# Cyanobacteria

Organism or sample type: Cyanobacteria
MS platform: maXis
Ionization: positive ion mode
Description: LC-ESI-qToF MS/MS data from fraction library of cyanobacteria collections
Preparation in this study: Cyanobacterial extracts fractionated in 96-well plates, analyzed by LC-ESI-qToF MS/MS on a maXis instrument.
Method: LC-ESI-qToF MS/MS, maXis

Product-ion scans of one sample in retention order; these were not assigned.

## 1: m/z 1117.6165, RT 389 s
(694.3653 100)
(695.3737 58)
(696.3735 14)
(403.2146 3)
(694.2324 3)
(695.5667 3)
(402.1801 3)
(565.1951 3)
(696.5110 2)
(1115.5336 2)
(331.0463 2)
(414.2518 2)
(503.6841 2)
(682.1616 2)
(247.0815 2)
(703.2309 2)
(363.1762 2)
(455.0463 2)
(699.3872 2)
(581.6470 2)
(694.4536 2)
(695.9280 2)
(697.3736 2)
(698.3972 2)
(939.3663 2)
(314.0156 2)
(459.2251 2)
(505.1324 2)

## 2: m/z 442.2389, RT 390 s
(442.2391 100)
(355.6697 5)
(315.1842 5)
(229.0762 5)
(209.1142 5)
(316.1830 4)
(335.1438 4)
(149.8796 4)
(121.0648 4)
(440.2933 3)
(163.1128 3)
(195.1006 3)
(211.1183 3)
(170.1027 3)
(357.1713 3)
(300.1319 3)
(278.1046 3)
(288.9470 3)
(434.8578 3)
(173.0094 3)
(377.2685 3)
(424.2903 3)
(328.9349 3)
(177.8122 3)
(230.0835 3)
(247.0829 3)
(309.2128 3)
(327.9862 3)

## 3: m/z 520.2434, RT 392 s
(520.2431 100)
(353.1715 9)
(355.6686 9)
(296.1656 9)
(480.4968 9)
(474.2522 9)
(230.0651 9)
(432.7762 9)
(489.4778 9)
(491.8144 9)
(120.0596 8)
(445.2112 8)
(374.9444 8)
(167.0069 8)
(405.1777 8)
(501.3589 8)
(210.1792 8)
(304.3355 8)
(356.1851 8)
(488.4479 8)
(465.3182 7)
(246.1404 7)
(482.2523 7)
(511.2427 7)
(136.9893 7)
(238.0886 7)
(489.2841 7)
(498.4797 7)

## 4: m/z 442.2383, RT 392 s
(315.1880 100)
(442.2354 100)
(165.0904 69)
(353.2014 54)
(376.2443 46)
(440.2838 45)
(287.1752 43)
(261.0803 42)
(321.1836 42)
(261.1864 41)
(359.1135 40)
(329.7291 39)
(377.0284 39)
(335.1871 38)
(340.1648 38)
(165.0681 37)
(233.0270 37)
(298.1655 36)
(419.2285 36)
(73.0457 35)
(331.2307 35)
(349.1100 35)
(403.1702 35)
(133.0990 35)
(228.1010 35)
(247.0843 35)
(335.1215 35)
(258.1076 34)

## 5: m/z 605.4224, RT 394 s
(605.4203 100)
(334.2730 17)
(213.1615 13)
(297.2453 13)
(335.2662 13)
(483.2883 12)
(603.3968 12)
(479.5763 12)
(307.1298 12)
(522.2591 11)
(505.1269 11)
(592.8402 11)
(602.3180 11)
(175.0307 10)
(574.2963 10)
(231.1741 10)
(251.0891 10)
(248.0800 10)
(289.1311 10)
(98.9463 10)
(188.0646 10)
(195.1002 10)
(331.2346 10)
(470.5445 10)
(567.2683 9)
(594.2610 9)
(345.2454 9)
(107.0446 9)

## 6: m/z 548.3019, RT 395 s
(548.2997 100)
(545.2996 27)
(287.1559 22)
(545.3840 19)
(202.1204 18)
(188.1100 18)
(425.1295 17)
(546.3021 16)
(157.1120 15)
(347.1528 15)
(172.0758 14)
(526.9868 14)
(212.9205 13)
(326.0924 13)
(146.1528 13)
(217.1466 13)
(269.1591 13)
(301.1737 13)
(359.2228 13)
(410.3956 13)
(387.6682 12)
(425.0433 12)
(380.2311 12)
(401.2431 12)
(546.4022 12)
(355.6638 12)
(436.7808 11)
(117.0711 11)

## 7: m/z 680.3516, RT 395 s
(680.3448 100)
(468.1970 49)
(382.2752 25)
(581.2842 22)
(563.2818 20)
(334.2733 18)
(348.1548 18)
(469.2026 16)
(109.0660 15)
(319.1642 15)
(268.0880 15)
(309.0793 14)
(137.0545 14)
(331.1545 14)
(416.2168 14)
(133.1036 13)
(247.1374 13)
(154.9904 13)
(168.0657 13)
(173.0170 13)
(297.1802 13)
(471.2661 13)
(549.7433 13)
(654.2358 13)
(332.1476 12)
(524.2672 12)
(577.1906 12)
(446.6695 12)

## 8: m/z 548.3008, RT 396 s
(548.2999 100)
(425.2132 18)
(545.2941 17)
(386.1960 14)
(546.2739 14)
(527.5212 13)
(287.1454 13)
(455.1770 13)
(173.1285 12)
(446.1993 12)
(545.3506 12)
(135.0810 12)
(301.1953 12)
(516.3855 12)
(285.1346 11)
(350.1219 11)
(399.2669 11)
(366.1743 11)
(439.8141 11)
(91.0601 11)
(252.0835 11)
(495.4755 11)
(529.3514 11)
(512.1158 11)
(545.7464 11)
(546.2394 11)
(189.1635 10)
(291.1958 10)

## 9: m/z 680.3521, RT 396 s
(680.3517 100)
(469.1949 25)
(468.1935 18)
(343.2292 15)
(363.2502 15)
(382.2740 14)
(416.2302 11)
(334.2688 11)
(505.1985 11)
(563.7895 11)
(319.1698 10)
(109.0701 10)
(295.1900 10)
(637.4079 10)
(392.2617 9)
(295.8401 9)
(381.1909 9)
(417.2175 9)
(376.2402 9)
(121.1043 9)
(264.0633 9)
(265.1511 9)
(678.2930 9)
(117.0947 9)
(134.0927 9)
(203.0641 9)
(345.1900 9)
(471.2054 9)

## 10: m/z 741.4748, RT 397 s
(741.4728 100)
(344.2619 26)
(408.2292 20)
(382.2749 14)
(409.2149 14)
(241.1261 13)
(393.2606 13)
(352.6739 12)
(129.0815 12)
(471.2356 12)
(448.2041 11)
(145.1035 11)
(174.0893 11)
(416.2139 11)
(441.2971 11)
(536.6989 11)
(188.0673 10)
(376.2531 10)
(424.2209 10)
(161.1079 10)
(733.4352 10)
(172.0418 10)
(337.1274 10)
(476.7257 10)
(513.6979 10)
(571.5856 10)
(739.4309 10)
(221.0175 10)

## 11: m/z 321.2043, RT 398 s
(321.2043 100)
(319.2222 46)
(241.1901 5)
(301.2201 4)
(319.1626 4)
(227.1428 4)
(229.1269 4)
(162.9701 4)
(303.2318 4)
(109.0618 4)
(109.0998 3)
(153.1277 3)
(163.1149 3)
(122.0699 3)
(234.1941 3)
(305.2340 3)
(205.1952 3)
(254.7385 3)
(300.1360 3)
(187.1458 3)
(196.0939 3)
(217.1904 3)
(235.1523 3)
(257.7397 3)
(52.0265 3)
(175.1492 3)
(222.1610 3)
(229.0546 3)

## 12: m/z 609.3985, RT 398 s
(609.3955 100)
(311.2560 60)
(312.2586 21)
(606.4191 12)
(164.0772 11)
(265.1640 11)
(403.2856 10)
(177.1171 10)
(332.1583 10)
(205.1226 9)
(366.1971 9)
(499.8310 9)
(564.3660 8)
(447.1404 8)
(225.1614 8)
(320.2566 8)
(231.0954 8)
(344.2660 8)
(413.1902 8)
(112.0501 7)
(216.2294 7)
(321.2137 7)
(344.1516 7)
(456.1541 7)
(566.2731 7)
(467.2345 7)
(477.3080 7)
(493.2671 7)

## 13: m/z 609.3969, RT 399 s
(609.3945 100)
(311.2564 38)
(312.2568 16)
(321.2009 15)
(324.2443 9)
(607.3541 9)
(606.4207 9)
(322.2367 8)
(319.1693 7)
(315.1638 7)
(319.3102 7)
(231.1835 6)
(143.0868 6)
(261.1768 6)
(266.1603 6)
(459.7622 6)
(605.4342 6)
(469.0998 6)
(205.0830 6)
(405.7560 6)
(409.0824 6)
(195.1060 6)
(247.1000 6)
(331.1873 6)
(390.2237 6)
(607.2908 6)
(181.1048 5)
(439.2053 5)

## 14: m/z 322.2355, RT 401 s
(322.2361 100)
(279.1934 17)
(320.2315 3)
(280.1985 2)
(285.2191 1)
(275.2025 1)
(281.2079 1)
(303.2320 1)
(278.2604 1)
(179.0616 1)
(171.1333 1)
(129.8880 1)
(236.0723 1)
(194.8782 1)
(194.9560 1)
(263.1911 1)
(306.9070 1)
(89.1070 1)
(133.0578 1)
(173.0172 1)
(247.1064 1)
(313.1273 1)
(130.0831 1)
(154.1468 1)
(278.2006 1)
(291.0367 1)
(302.2212 1)
(191.2196 1)

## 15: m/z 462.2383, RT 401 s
(462.2386 100)
(360.1479 3)
(316.2166 2)
(459.3047 2)
(185.2397 2)
(460.2554 2)
(313.0710 2)
(188.0676 2)
(99.9548 2)
(335.1509 2)
(350.1820 2)
(396.1437 2)
(447.2717 2)
(353.2727 1)
(175.1152 1)
(188.9147 1)
(351.2518 1)
(300.2076 1)
(382.8440 1)
(131.0816 1)
(205.1201 1)
(310.1548 1)
(377.2073 1)
(220.1044 1)
(398.2301 1)
(211.0054 1)
(403.2743 1)
(415.1757 1)

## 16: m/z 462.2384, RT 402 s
(462.2388 100)
(460.2589 2)
(257.1078 1)
(145.1009 1)
(207.1346 1)
(256.1672 1)
(425.3308 1)
(166.0207 1)
(443.9901 1)
(124.0394 1)
(321.1873 1)
(368.7309 1)
(123.0793 1)
(184.1117 1)
(454.8845 1)
(460.2028 1)
(88.0766 1)
(227.0471 1)
(384.1853 1)
(355.6671 1)
(378.4559 1)
(197.9072 1)
(334.2732 1)
(331.7671 1)
(366.2128 1)
(434.2169 1)
(166.1721 1)
(421.7468 1)

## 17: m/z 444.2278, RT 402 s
(444.2265 100)
(411.2336 19)
(409.2327 13)
(410.2276 12)
(442.2415 12)
(149.0636 9)
(410.1338 8)
(265.1125 8)
(171.0331 7)
(275.0524 7)
(441.2976 7)
(383.2528 6)
(408.2389 6)
(121.0653 6)
(183.0223 6)
(276.1626 6)
(297.1632 6)
(131.0496 6)
(185.0338 6)
(376.2514 6)
(137.0965 6)
(155.0674 6)
(157.0415 6)
(186.0559 6)
(199.1467 6)
(271.1515 6)
(190.0928 6)
(307.9050 6)

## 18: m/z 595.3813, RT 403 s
(595.3806 100)
(311.2544 36)
(145.0961 13)
(177.0988 10)
(224.1534 8)
(206.0447 8)
(445.1862 8)
(410.0491 8)
(277.1790 8)
(295.1629 7)
(241.9244 7)
(374.2087 7)
(117.0754 7)
(171.0618 7)
(263.0845 7)
(300.1316 7)
(322.2511 7)
(344.2554 7)
(355.1793 7)
(535.7776 7)
(226.1274 7)
(303.1458 7)
(343.1521 7)
(507.2809 7)
(533.3204 7)
(216.0951 7)
(352.0653 7)
(409.1026 7)

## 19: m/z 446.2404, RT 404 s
(446.2431 100)
(444.2244 45)
(443.3329 10)
(144.0790 9)
(264.1057 9)
(444.3463 9)
(154.0924 8)
(251.0484 8)
(143.1369 8)
(240.9287 8)
(339.2112 7)
(185.0392 7)
(425.3350 7)
(379.2850 7)
(270.1921 7)
(347.2791 7)
(227.0772 7)
(159.1185 6)
(193.8708 6)
(161.0147 6)
(317.1516 6)
(411.2390 6)
(93.9816 6)
(279.1841 6)
(402.1958 6)
(249.1504 6)
(153.0885 6)
(341.2487 6)

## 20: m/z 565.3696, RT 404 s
(565.3690 100)
(277.1426 11)
(479.2420 9)
(385.1801 7)
(251.0610 7)
(109.0245 7)
(161.1283 7)
(367.0131 7)
(107.0839 7)
(340.8554 7)
(401.7529 7)
(120.1055 6)
(297.1702 6)
(311.2588 6)
(331.1294 6)
(546.3563 6)
(119.0868 6)
(168.1148 6)
(202.1266 6)
(305.2148 6)
(325.0871 6)
(185.1042 6)
(186.0830 6)
(273.2071 6)
(343.6981 6)
(480.2745 6)
(129.0568 6)
(406.2053 6)

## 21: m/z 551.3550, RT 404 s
(551.3542 100)
(549.2678 12)
(311.2608 10)
(548.3022 10)
(262.1234 9)
(356.1740 9)
(518.2523 9)
(452.3285 8)
(186.0260 8)
(510.0061 8)
(516.2616 8)
(230.1165 8)
(379.6882 8)
(469.2336 8)
(549.3043 8)
(142.0578 8)
(509.2756 8)
(539.0352 8)
(250.1788 7)
(215.0198 7)
(276.8610 7)
(426.2303 7)
(78.0428 7)
(187.1570 7)
(502.5542 7)
(341.1503 7)
(277.1406 7)
(526.9734 7)

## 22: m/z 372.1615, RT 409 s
(336.1853 100)
(372.1599 52)
(338.1855 44)
(337.1848 31)
(300.2063 23)
(339.1873 15)
(302.2037 14)
(351.8971 13)
(179.0375 12)
(189.1225 12)
(317.0770 12)
(335.1834 11)
(165.0501 11)
(239.1770 11)
(347.2233 11)
(159.1235 11)
(167.0661 11)
(369.3922 11)
(172.1019 10)
(109.9554 10)
(292.1002 10)
(107.0818 10)
(195.0837 10)
(210.1993 10)
(285.1382 10)
(331.0749 10)
(135.1135 9)
(184.1116 9)

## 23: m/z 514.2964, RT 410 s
(432.2178 100)
(514.2921 36)
(433.2191 34)
(434.2207 15)
(269.1888 14)
(382.2685 13)
(336.2251 5)
(362.7166 4)
(260.0808 4)
(327.0777 4)
(512.2391 4)
(306.1086 4)
(351.1020 4)
(122.0633 3)
(188.1046 3)
(431.1294 3)
(496.1623 3)
(371.1383 3)
(384.2699 3)
(254.1004 3)
(512.7148 3)
(379.2495 3)
(383.1978 3)
(431.9728 3)
(133.0828 3)
(206.0930 3)
(280.0756 3)
(459.7361 3)

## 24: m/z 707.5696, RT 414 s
(382.2726 100)
(348.2869 32)
(383.2745 24)
(349.2896 7)
(384.2759 3)

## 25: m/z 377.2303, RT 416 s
(377.2305 100)
(375.2530 1)
(339.1865 1)
(299.1976 1)
(311.2507 1)
(344.1997 1)
(249.1753 1)
(333.8073 1)
(109.1034 1)
(149.0253 1)
(147.9678 1)
(224.8599 1)
(285.8005 1)
(247.3125 1)
(289.1954 1)
(104.0674 1)
(248.1772 1)
(298.8741 1)
(309.9862 1)
(215.0604 1)
(355.6930 1)
(302.1103 1)
(316.1685 1)
(234.1615 1)
(337.0150 1)
(358.9586 1)
(374.3003 1)

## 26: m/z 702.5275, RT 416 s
(382.2718 100)
(348.2871 97)
(377.2292 41)
(349.2899 14)
(378.2323 8)
(383.2696 4)
(350.2934 2)
(294.2825 2)

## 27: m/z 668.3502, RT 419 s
(348.2881 100)
(668.3535 37)
(382.2710 13)
(349.2917 5)
(456.1999 3)
(326.3141 3)
(344.2597 2)
(383.2746 2)

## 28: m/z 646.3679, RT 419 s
(646.3675 100)
(348.2871 57)
(382.2767 31)
(328.2600 16)
(349.2913 15)
(197.1144 15)
(315.1760 15)
(406.2173 15)
(547.3110 14)
(446.2956 13)
(529.2890 12)
(304.9054 12)
(461.2359 11)
(119.0890 10)
(283.1254 10)
(552.2620 10)
(121.1000 10)
(424.9095 10)
(54.0149 10)
(283.1924 10)
(232.1711 10)
(91.9761 9)
(156.0828 9)
(188.0266 9)
(207.1805 9)
(335.1837 9)
(367.1390 9)
(97.1020 9)

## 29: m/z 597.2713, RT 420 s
(597.2727 100)
(503.2430 40)
(351.1993 24)
(452.2182 17)
(521.2585 17)
(504.2471 16)
(403.2421 15)
(177.1252 13)
(112.0524 12)
(494.2782 12)
(566.2526 12)
(537.5710 12)
(109.0266 12)
(204.0865 12)
(567.5959 12)
(594.3603 12)
(239.1339 11)
(353.6916 11)
(408.1570 11)
(500.1653 11)
(285.0878 11)
(309.1704 11)
(477.2259 11)
(121.1197 11)
(424.6619 11)
(527.2931 11)
(373.1044 10)
(445.2406 10)

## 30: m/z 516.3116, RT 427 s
(432.2177 100)
(516.3106 24)
(433.2204 22)
(514.2930 17)
(434.2158 9)
(269.1940 3)
(254.1197 3)
(435.2255 3)
(279.1963 2)
(122.0586 2)
(507.2677 2)
